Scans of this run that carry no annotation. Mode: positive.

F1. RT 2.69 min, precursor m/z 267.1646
- Vs [above 70% of base peak]: 249.1146
- S [30-70%]: 207.1028 208.0988 250.1139 265.1400
- M [10-30%]: 95.0898 111.1150 123.1166 129.0718 173.0623 189.0951 204.0737 205.0856 247.2304

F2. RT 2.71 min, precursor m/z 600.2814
- Vs [above 70% of base peak]: 249.1122
- S [30-70%]: 267.1230
- M [10-30%]: 187.0764 205.0869 250.1143
- W [below 10%]: 129.0703 145.0622 159.0820 161.0977 204.0759 221.1204 231.0975 265.1133 269.1253

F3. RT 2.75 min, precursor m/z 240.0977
- Vs [above 70% of base peak]: 105.0714 109.1022 189.1294 192.1022
- S [30-70%]: 111.1212 123.0818 137.0977 178.0904 183.1161 183.9484 187.1087 189.0966 200.0810 207.1363

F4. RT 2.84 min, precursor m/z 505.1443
- Vs [above 70% of base peak]: 123.0420 142.0962 181.0483 184.0669 193.1589 210.1548 226.1531 309.2797 485.0909
- S [30-70%]: 124.1161 146.1009 279.1163 375.1258 455.2068

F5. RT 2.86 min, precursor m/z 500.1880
- Vs [above 70% of base peak]: 181.0509
- S [30-70%]: 343.1010
- M [10-30%]: 95.0471 153.0521 182.0587 199.0574 307.1889
- W [below 10%]: 138.0296 193.0788 198.0668 200.0640 285.1206 309.0980 393.2061

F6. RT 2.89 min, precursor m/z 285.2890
- Vs [above 70% of base peak]: 125.0955
- S [30-70%]: 103.0757 117.0908 135.1176 139.1104 143.1101 159.1398 171.1350 195.1827 209.1941 222.1231 247.1125 247.2333 261.0419

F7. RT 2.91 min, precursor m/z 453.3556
- Vs [above 70% of base peak]: 239.0850 291.1195 413.2679 435.3322
- S [30-70%]: 100.1138 109.9465 215.9937 227.0865 235.1327 317.1015 365.1429 413.1900 420.1297 451.2632

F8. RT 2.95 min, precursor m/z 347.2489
- Vs [above 70% of base peak]: 185.1145
- S [30-70%]: 163.0750
- M [10-30%]: 137.0587 186.1177 327.1619
- W [below 10%]: 95.0879 103.0579 104.0752 122.0356 133.0656 143.1030 184.1319 201.0835 295.1390

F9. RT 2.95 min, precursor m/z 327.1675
- Vs [above 70% of base peak]: 285.2783
- M [10-30%]: 131.0488 137.0607 181.1628 215.2054 267.2679 286.2847 303.2869
- W [below 10%]: 111.1156 151.0757 266.2564 269.2700 325.1675 325.1973

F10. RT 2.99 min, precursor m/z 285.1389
- Vs [above 70% of base peak]: 105.0714 111.1170 149.1286 153.1261 181.1572 248.2418 267.1989 283.1526
- S [30-70%]: 101.0609 159.9842 192.1792 247.2490 251.0797 265.1327

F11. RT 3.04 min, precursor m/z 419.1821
- Vs [above 70% of base peak]: 205.0863
- S [30-70%]: 167.0702 190.0628 217.0860 235.0974 265.1055
- M [10-30%]: 117.0679 128.0608 145.0668 219.0986 247.0945 330.1117 383.1519 401.1574

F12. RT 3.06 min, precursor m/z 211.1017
- Vs [above 70% of base peak]: 149.0603
- S [30-70%]: 105.0333
- M [10-30%]: 150.0625 177.0552 209.0808
- W [below 10%]: 106.0363 109.0996 121.0665 122.8788 125.1060 148.9552 151.1056 153.1212 196.1300

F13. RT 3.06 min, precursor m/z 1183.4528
- Vs [above 70% of base peak]: 603.2028
- S [30-70%]: 604.2111
- M [10-30%]: 217.0877 440.1453 441.1502
- W [below 10%]: 145.0478 186.0522 190.0957 307.1470 605.2091 606.2097 607.2738 883.7076 962.3107

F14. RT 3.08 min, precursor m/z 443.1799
- Vs [above 70% of base peak]: 233.0793
- M [10-30%]: 106.0396 234.0830 363.2152
- W [below 10%]: 108.0513 181.0877 189.1031 209.0463 235.0829 255.1219 283.1661 307.1436 377.1386 405.1184

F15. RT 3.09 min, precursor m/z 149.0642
- Vs [above 70% of base peak]: 105.0339
- M [10-30%]: 106.0350 107.0390 109.1017 120.0828 130.0091 132.0030

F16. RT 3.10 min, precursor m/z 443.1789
- Vs [above 70% of base peak]: 233.0793
- M [10-30%]: 234.0768 247.1290
- W [below 10%]: 133.0861 188.1026 189.0938 230.0779 266.1729 291.0226 297.1700 340.1026 392.2251 395.7255 428.7598

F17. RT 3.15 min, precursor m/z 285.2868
- Vs [above 70% of base peak]: 103.0765 243.2288 283.1505
- S [30-70%]: 107.0863 139.1111 145.1214 164.1520 171.1415 181.1635 184.1662 187.1708 201.1867 247.2354 254.0909

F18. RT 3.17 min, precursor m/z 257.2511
- Vs [above 70% of base peak]: 103.0758 125.0968 135.1164 139.1105 159.1357
- S [30-70%]: 95.0838 97.0639 97.1005 101.0578 107.0827 117.0921 121.1046 131.1103 137.1326

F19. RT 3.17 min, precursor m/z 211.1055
- Vs [above 70% of base peak]: 149.0596
- M [10-30%]: 105.0339 106.0392
- W [below 10%]: 103.0574 125.9838 137.0208 149.0961 150.0650 151.0845 151.1178 177.0571 193.1562 195.9432 198.1396

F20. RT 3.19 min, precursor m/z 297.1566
- Vs [above 70% of base peak]: 257.2476
- M [10-30%]: 133.0646 239.2371 258.2502 275.2584
- W [below 10%]: 95.0865 101.0549 109.1010 173.1496 177.0896 240.2336 276.2670 281.0996 295.1886

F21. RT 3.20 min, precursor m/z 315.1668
- Vs [above 70% of base peak]: 107.0494 133.0645
- S [30-70%]: 149.0600
- M [10-30%]: 134.0672 150.0611 151.0380 177.0917 211.0748 279.1385
- W [below 10%]: 91.0543 178.0955 191.1084 297.1534 313.2643

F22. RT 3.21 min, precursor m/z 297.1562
- Vs [above 70% of base peak]: 257.2471
- M [10-30%]: 107.0466 239.2321 258.2523 275.2564
- W [below 10%]: 95.0851 97.1049 109.1037 117.0928 123.1147 133.0627 163.1481 240.2422 282.1838

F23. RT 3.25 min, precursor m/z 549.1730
- Vs [above 70% of base peak]: 337.1032
- M [10-30%]: 121.0631 149.0548 181.0517 221.0901 233.0792 320.9367 339.1156 344.4025 457.1860 516.2327 519.0055 527.0014 537.0187

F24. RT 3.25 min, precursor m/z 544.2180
- Vs [above 70% of base peak]: 181.0496
- S [30-70%]: 185.0825
- M [10-30%]: 125.0640 139.0390 153.0552 155.0670 182.0531 199.0605 233.0807 325.0959 337.1083 343.1012
- W [below 10%]: 293.0987 507.9991

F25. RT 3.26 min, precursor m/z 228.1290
- Vs [above 70% of base peak]: 149.0596
- M [10-30%]: 105.0332 150.0626
- W [below 10%]: 211.0945

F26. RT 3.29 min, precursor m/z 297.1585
- Vs [above 70% of base peak]: 257.2474
- M [10-30%]: 239.2367 258.2505 275.2561
- W [below 10%]: 95.0872 98.1067 103.0553 103.0766 111.0813 145.1172 237.0907 240.2389 241.1952 276.2585

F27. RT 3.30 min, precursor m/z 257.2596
- Vs [above 70% of base peak]: 139.1113
- S [30-70%]: 103.0738 107.0855 109.1025 111.0835 117.0909 125.0904 131.1063 143.1061 173.1568 181.1599 187.1669 201.1877 241.1437

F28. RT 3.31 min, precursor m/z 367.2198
- Vs [above 70% of base peak]: 365.1344
- M [10-30%]: 161.1002 204.0999 251.1259 365.1883
- W [below 10%]: 99.0444 109.1038 115.0536 162.1339 240.0788 304.1023 324.2396 351.2210 353.2098

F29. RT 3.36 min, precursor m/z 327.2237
- Vs [above 70% of base peak]: 285.2795
- M [10-30%]: 109.1050 123.1148 171.1380 201.1849 202.0629 267.2685 286.2825 303.2895 304.2940
- W [below 10%]: 93.0730 123.0817 153.1277 205.1665

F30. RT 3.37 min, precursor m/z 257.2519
- Vs [above 70% of base peak]: 97.1011 103.0737 117.0911 135.1177
- S [30-70%]: 101.0638 127.0549 131.1056 133.1067 155.1056 163.1465 167.1445 173.1494 213.9297 239.0725

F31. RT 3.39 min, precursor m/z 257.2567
- Vs [above 70% of base peak]: 107.0882 187.1719 201.1897
- S [30-70%]: 103.0751 109.0998 117.0909 121.1001 135.1138 143.0885 155.1056 159.1373 202.1843 223.1314 238.0529

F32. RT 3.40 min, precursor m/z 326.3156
- Vs [above 70% of base peak]: 285.2791
- M [10-30%]: 267.2686 303.2885 304.3020
- W [below 10%]: 105.0693 109.1008 111.1160 135.9152 167.1460 173.1588 247.2425 268.2715 285.2313 286.2789

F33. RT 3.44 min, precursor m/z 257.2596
- Vs [above 70% of base peak]: 117.0904 240.1661
- S [30-70%]: 103.0749 109.1007 139.1085 145.1203 149.1291 153.1260 163.1487 167.1421 187.1691 215.1999 219.1985 225.1453

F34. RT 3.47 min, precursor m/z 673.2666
- Vs [above 70% of base peak]: 181.0502
- M [10-30%]: 110.0340 137.0562 151.0387 182.0544 199.0580 313.0907 331.1519 337.1023 343.1058
- W [below 10%]: 140.0474 283.1498 302.1808 421.1634

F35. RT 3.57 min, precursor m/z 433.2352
- Vs [above 70% of base peak]: 307.1689
- S [30-70%]: 107.0491 187.1139
- M [10-30%]: 131.0513 145.0645 173.0984 199.0836 245.1390 308.1741 349.1835 350.1847 361.1792
- W [below 10%]: 167.0669 203.0709

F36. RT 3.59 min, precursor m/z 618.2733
- Vs [above 70% of base peak]: 116.0623 137.0533 145.0597 167.0717 211.0603 229.1016 230.1561 263.1162 350.0741 362.1737 492.3076 499.6755 611.3715 615.2442

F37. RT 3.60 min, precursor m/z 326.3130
- Vs [above 70% of base peak]: 285.2813
- M [10-30%]: 267.2676 286.2812 303.2884
- W [below 10%]: 111.1144 123.1188 127.0728 216.2038 247.2466 268.2729 270.1513 283.2683 287.2849 304.2975

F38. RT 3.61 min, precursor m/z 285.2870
- Vs [above 70% of base peak]: 103.0764 107.0483 123.1142 135.1151 177.1630
- S [30-70%]: 117.0924 121.1001 141.0765 153.1282 173.1512 187.1703 233.2113 265.2547 268.2742

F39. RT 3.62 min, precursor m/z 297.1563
- Vs [above 70% of base peak]: 257.2468
- S [30-70%]: 275.2562
- M [10-30%]: 101.0589 239.2410 258.2521
- W [below 10%]: 95.0861 109.1006 117.0910 131.1077 175.1107 195.1035 201.1832 259.2573 289.2722

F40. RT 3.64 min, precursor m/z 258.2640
- Vs [above 70% of base peak]: 125.0971 187.1649
- S [30-70%]: 95.0878 112.0768 139.1092 151.0860 163.0745 163.1441 207.1375 211.0633 213.0610 215.1947 228.1007 256.2537

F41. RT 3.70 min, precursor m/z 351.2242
- Vs [above 70% of base peak]: 349.1964
- M [10-30%]: 121.0637 124.0541 140.0041 153.0548 157.1028 183.1133 198.1283 205.1636 208.1360 262.1465 277.2163 281.1429 297.2727

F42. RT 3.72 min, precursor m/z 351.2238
- Vs [above 70% of base peak]: 349.1962
- S [30-70%]: 331.2098 349.1600
- M [10-30%]: 91.0543 111.1212 150.1028 151.0738 172.1235 182.0629 183.1294 207.1419 255.2045 272.1156 281.1603

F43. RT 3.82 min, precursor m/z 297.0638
- Vs [above 70% of base peak]: 257.2474
- M [10-30%]: 145.1196 239.2372 258.2516 275.2601
- W [below 10%]: 94.9579 109.1004 122.9991 123.1186 137.1316 158.9760 167.1441 237.0941 276.2657

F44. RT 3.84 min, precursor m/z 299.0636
- Vs [above 70% of base peak]: 257.2462
- S [30-70%]: 275.2599
- M [10-30%]: 151.1471 239.2380 258.2534
- W [below 10%]: 103.0756 111.1170 138.1401 153.1236 158.9793 160.9746 219.2126 279.1960 297.0539

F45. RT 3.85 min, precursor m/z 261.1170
- Vs [above 70% of base peak]: 123.1148 135.1190 138.9873 147.1167 151.1104 172.1157 179.0600 193.1174 221.1165 222.0517 224.8364 240.1003 242.1781 259.0621

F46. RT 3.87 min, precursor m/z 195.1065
- Vs [above 70% of base peak]: 105.0339
- M [10-30%]: 106.0357 107.0842 123.0423 135.1159 139.0516 177.0902
- W [below 10%]: 95.0432 97.9945 103.0574 119.0370 123.0111 138.0560 175.1499

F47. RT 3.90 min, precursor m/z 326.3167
- Vs [above 70% of base peak]: 285.2788
- M [10-30%]: 123.1198 267.2685 286.2823 287.2801 293.1698 303.2867
- W [below 10%]: 105.0713 109.1037 121.0976 249.2569 265.2500 291.1965 304.2897

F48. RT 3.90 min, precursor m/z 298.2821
- Vs [above 70% of base peak]: 257.2484
- S [30-70%]: 275.2573
- M [10-30%]: 137.1336 239.2356 258.2520 276.2656
- W [below 10%]: 109.0642 129.0549 135.1222 149.0571 153.1258 192.9074 219.2233 237.2228

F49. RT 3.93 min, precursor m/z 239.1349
- Vs [above 70% of base peak]: 163.0755
- S [30-70%]: 105.0340
- M [10-30%]: 164.0764
- W [below 10%]: 92.0569 95.0842 96.0888 120.0478

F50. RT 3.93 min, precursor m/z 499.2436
- Vs [above 70% of base peak]: 261.1090
- M [10-30%]: 262.1116 497.2654
- W [below 10%]: 99.0780 144.1106 158.1061 195.1174 233.1216 235.1477 245.1388 337.1024 450.1643 489.0487 496.2505

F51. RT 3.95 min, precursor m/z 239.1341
- Vs [above 70% of base peak]: 163.0759
- S [30-70%]: 105.0332
- M [10-30%]: 164.0773
- W [below 10%]: 109.1024

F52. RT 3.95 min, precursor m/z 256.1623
- Vs [above 70% of base peak]: 163.0749
- M [10-30%]: 105.0336 164.0789
- W [below 10%]: 95.0867 117.0916 187.1719

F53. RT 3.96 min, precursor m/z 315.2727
- Vs [above 70% of base peak]: 212.1992
- S [30-70%]: 149.0602
- M [10-30%]: 213.2042
- W [below 10%]: 91.0581 105.0340 117.0755 125.0993 151.0615 205.1293 246.1359 276.1777 295.0690 297.1457 313.1658

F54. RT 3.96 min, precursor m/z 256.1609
- Vs [above 70% of base peak]: 163.0750
- M [10-30%]: 105.0343 164.0784
- W [below 10%]: 117.0901

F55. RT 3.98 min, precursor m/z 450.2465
- Vs [above 70% of base peak]: 433.2079
- M [10-30%]: 111.0435 434.2095
- W [below 10%]: 113.0609 155.0700 389.1785 435.2092

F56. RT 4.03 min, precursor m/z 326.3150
- Vs [above 70% of base peak]: 285.2794
- S [30-70%]: 267.2658 303.2893
- M [10-30%]: 105.0285 109.1017 111.1170 134.1040 223.1351 280.1702 286.2823
- W [below 10%]: 119.0869 169.1240 252.9670 301.0623

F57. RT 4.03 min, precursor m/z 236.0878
- Vs [above 70% of base peak]: 163.0757
- S [30-70%]: 105.0325
- W [below 10%]: 117.0901 219.1483

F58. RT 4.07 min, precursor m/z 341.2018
- Vs [above 70% of base peak]: 163.0751
- S [30-70%]: 149.0984 149.9736 189.1100 201.0993 254.0116 309.2017 311.0549
- M [10-30%]: 111.0394 128.9850 164.0763 224.9020 236.0907 339.1826

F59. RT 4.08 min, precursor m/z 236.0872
- Vs [above 70% of base peak]: 163.0757
- M [10-30%]: 105.0335 117.0901

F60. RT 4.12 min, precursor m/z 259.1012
- Vs [above 70% of base peak]: 103.0738
- S [30-70%]: 173.1618 257.2461
- M [10-30%]: 97.1011 101.0929 104.0812 107.0904 112.1169 147.1168 163.0776 171.0246 195.1741 215.1295 220.1922

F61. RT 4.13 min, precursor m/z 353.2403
- Vs [above 70% of base peak]: 351.2138
- S [30-70%]: 173.1181 182.0897 190.0765 194.0774 197.0747 197.2310 199.1006 201.0495 207.0904 217.1961 223.1166 278.2169 302.1258

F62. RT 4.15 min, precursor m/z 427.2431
- Vs [above 70% of base peak]: 233.1182
- S [30-70%]: 111.0813 125.1007 128.0811 203.1239 213.1568 215.1440 253.1378 297.2006 299.2263 357.2642 367.1627 377.2234 425.2414

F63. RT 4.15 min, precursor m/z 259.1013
- Vs [above 70% of base peak]: 257.2473
- S [30-70%]: 103.0731 115.0792 117.0920 136.1216 154.9966 163.0922 163.1430 173.1501 175.0863 203.0276 213.2265 227.9565 229.1167

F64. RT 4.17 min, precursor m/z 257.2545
- Vs [above 70% of base peak]: 163.0760
- M [10-30%]: 95.0854 103.0746 107.0882 125.0949 125.1331 145.1207 146.1297 153.1281 165.1196 167.1440 173.1540 213.9326 217.1111

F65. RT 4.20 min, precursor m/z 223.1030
- Vs [above 70% of base peak]: 149.0227
- M [10-30%]: 121.0295 150.0279
- W [below 10%]: 93.0400 123.0751 141.0577 142.9626 161.1330 163.0695 191.0014 193.0982 207.0558 207.1420 221.0464

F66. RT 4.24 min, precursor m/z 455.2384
- Vs [above 70% of base peak]: 97.0971 107.0875 130.0326 130.0643 151.1129 223.1404 277.1415
- S [30-70%]: 133.0837 245.0766 269.1719 283.1265 319.1971 391.2648 453.2572

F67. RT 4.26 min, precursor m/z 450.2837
- Vs [above 70% of base peak]: 245.1378 415.2335
- S [30-70%]: 227.1292 397.2230
- M [10-30%]: 228.1324 416.2379
- W [below 10%]: 126.0998 141.0318 150.0297 184.0994 187.1467 251.1648 375.2198 417.2362

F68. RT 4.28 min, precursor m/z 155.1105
- Vs [above 70% of base peak]: 109.1011
- M [10-30%]: 110.1043 137.0981 155.1117
- W [below 10%]: 95.0499 99.0434 107.0844 109.0685 113.0556 113.9622 116.9745 117.0735 125.0571 135.9454

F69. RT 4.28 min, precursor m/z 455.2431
- Vs [above 70% of base peak]: 191.0701 257.2478
- S [30-70%]: 122.0319 147.1192 151.0739 171.0974 199.1343 209.1642 215.0275 233.1551 239.1341 293.1769 426.1373 452.9361

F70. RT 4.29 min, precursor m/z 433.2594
- Vs [above 70% of base peak]: 227.1275
- S [30-70%]: 245.1380 397.2194 415.2329
- M [10-30%]: 125.0972 228.1285 246.1391 416.2340
- W [below 10%]: 93.0726 189.1170 358.1970 396.1093 398.2185 431.2234

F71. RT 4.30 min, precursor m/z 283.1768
- Vs [above 70% of base peak]: 107.0488
- M [10-30%]: 108.0509 133.0645 189.1286
- W [below 10%]: 139.1091 147.0800 181.1602 187.1710 191.1768 195.1785 209.1929 239.1002 265.1570 281.2101

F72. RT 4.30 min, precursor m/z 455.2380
- Vs [above 70% of base peak]: 99.0463 131.0958 138.9827 141.0883 152.0161 224.0918 229.1469 254.1987 285.2844 303.2880 323.2236 365.1616 375.2143 439.4760

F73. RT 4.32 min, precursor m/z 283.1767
- Vs [above 70% of base peak]: 107.0486
- M [10-30%]: 147.0809 159.1417 163.1445 167.1441 189.1280
- W [below 10%]: 103.0754 108.0485 117.0906 121.0993 133.0639 247.2447 267.1240 270.1154

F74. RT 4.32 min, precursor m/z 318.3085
- Vs [above 70% of base peak]: 118.0651 128.0789 195.1729 229.1589 252.8722 294.1239 298.2126 315.1711
- S [30-70%]: 105.0306 123.1192 155.0561 189.1319 272.1353 312.1710

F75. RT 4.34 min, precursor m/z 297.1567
- Vs [above 70% of base peak]: 257.2467
- S [30-70%]: 107.0483 275.2572
- M [10-30%]: 239.2363 258.2494
- W [below 10%]: 109.1030 121.1010 141.1639 173.1496 187.1630 215.2013 219.2078 221.2229 276.2636

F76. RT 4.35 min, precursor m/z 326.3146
- Vs [above 70% of base peak]: 285.2778
- M [10-30%]: 117.0913 125.1327 267.2663 286.2845 287.2817 293.2040 303.2893 304.2904
- W [below 10%]: 137.1309 177.1125 177.1681 249.2583 324.1786

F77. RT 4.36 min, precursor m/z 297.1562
- Vs [above 70% of base peak]: 257.2462
- S [30-70%]: 107.0489
- M [10-30%]: 239.2379 275.2580
- W [below 10%]: 99.1196 109.1003 111.0813 111.1160 133.0632 139.1160 149.1350 163.1075 219.1372 258.2528

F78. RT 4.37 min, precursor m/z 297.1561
- Vs [above 70% of base peak]: 257.2475
- S [30-70%]: 107.0497 258.2518 275.2586
- M [10-30%]: 151.1471 165.1656 193.1247 239.2363 276.2638
- W [below 10%]: 93.0676 103.0785 195.1758 219.2079 237.2218

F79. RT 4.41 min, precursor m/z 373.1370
- Vs [above 70% of base peak]: 169.0852 171.0271 327.0502
- S [30-70%]: 107.0513 151.0395 216.1658 284.1779 311.0619 313.0676 315.0846 329.1028 341.2362 350.8893 357.2078

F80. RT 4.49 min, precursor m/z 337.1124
- Vs [above 70% of base peak]: 131.0706 147.1118 165.1271 169.1187 186.0574 192.0715 203.0983 209.0806 257.9941 275.1608 295.1987 297.3135 317.0797 317.2001

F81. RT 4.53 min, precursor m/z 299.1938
- Vs [above 70% of base peak]: 257.2478
- M [10-30%]: 117.0894 239.2366 257.2953 275.2560 276.2612
- W [below 10%]: 96.0907 103.0755 108.0905 167.1517 171.1398 201.1856 258.1443 258.2508

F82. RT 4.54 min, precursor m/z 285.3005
- Vs [above 70% of base peak]: 240.2330
- S [30-70%]: 103.0763 125.0950 149.1309 163.1418 187.1764
- M [10-30%]: 90.0421 93.0706 135.1150 177.1630 212.2665 215.2052 241.2303 283.1484

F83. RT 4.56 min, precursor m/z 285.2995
- Vs [above 70% of base peak]: 240.2311
- M [10-30%]: 121.1053 125.0955 145.1220 153.1261 177.1613 241.2340 242.2350
- W [below 10%]: 109.0996 113.0640 201.1885 217.1814 247.2406 251.0449

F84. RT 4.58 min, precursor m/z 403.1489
- Vs [above 70% of base peak]: 155.0709 281.0462 283.0585 330.0713 373.0938 384.2374 401.2218
- S [30-70%]: 135.0428 151.0933 227.0673 258.0508 269.0414 293.2687 302.0815

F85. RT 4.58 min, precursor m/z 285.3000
- Vs [above 70% of base peak]: 240.2317
- M [10-30%]: 101.0609 103.0776 106.0887 123.1170 125.1327 149.1324 167.0259 167.1775 209.1497 217.0789 230.0928 241.2354 261.2395

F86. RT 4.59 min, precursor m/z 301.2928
- Vs [above 70% of base peak]: 240.2322
- M [10-30%]: 241.2371 258.2490 285.2793
- W [below 10%]: 111.1148 257.2475 259.2572

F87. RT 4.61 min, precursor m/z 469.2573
- Vs [above 70% of base peak]: 193.0125 261.0763
- S [30-70%]: 279.0854 451.2328
- M [10-30%]: 165.0181 194.0161 211.0241 262.0798 280.0923 365.1565 366.1555
- W [below 10%]: 195.0220 200.0751 452.2398

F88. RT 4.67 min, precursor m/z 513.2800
- Vs [above 70% of base peak]: 161.0268 190.1339 227.1796 280.2399 287.8528 291.1599 379.2609 391.1425 403.2354 424.1321 442.2225 459.3303 463.3231 497.2738

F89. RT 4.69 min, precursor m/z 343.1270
- Vs [above 70% of base peak]: 163.0745
- S [30-70%]: 240.2341
- M [10-30%]: 105.0322 125.0214 133.0642 153.0186 164.0781 181.0092 238.0643 281.0759 284.0643 285.0724 297.0770 313.0664

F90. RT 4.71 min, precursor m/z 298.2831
- Vs [above 70% of base peak]: 257.2471
- S [30-70%]: 258.2505
- M [10-30%]: 103.0771 109.1004 177.1627 239.2359 240.2347 275.2564 279.1946 280.2617
- W [below 10%]: 149.1313 171.1726 221.1104 259.2549

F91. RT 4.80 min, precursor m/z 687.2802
- Vs [above 70% of base peak]: 109.0663 133.1007 189.0526 375.2064 572.8188 640.1360
- S [30-70%]: 125.0614 159.1001 161.0597 206.0929 242.0450 253.0997 305.2160 403.2554

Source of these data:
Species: Homo sapiens
Acquired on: maXis
Preparation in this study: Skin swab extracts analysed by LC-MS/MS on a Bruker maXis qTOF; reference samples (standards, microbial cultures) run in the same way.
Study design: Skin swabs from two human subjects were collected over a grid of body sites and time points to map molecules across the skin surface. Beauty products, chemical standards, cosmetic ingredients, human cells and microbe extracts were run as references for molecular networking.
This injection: material: skin swab
Study: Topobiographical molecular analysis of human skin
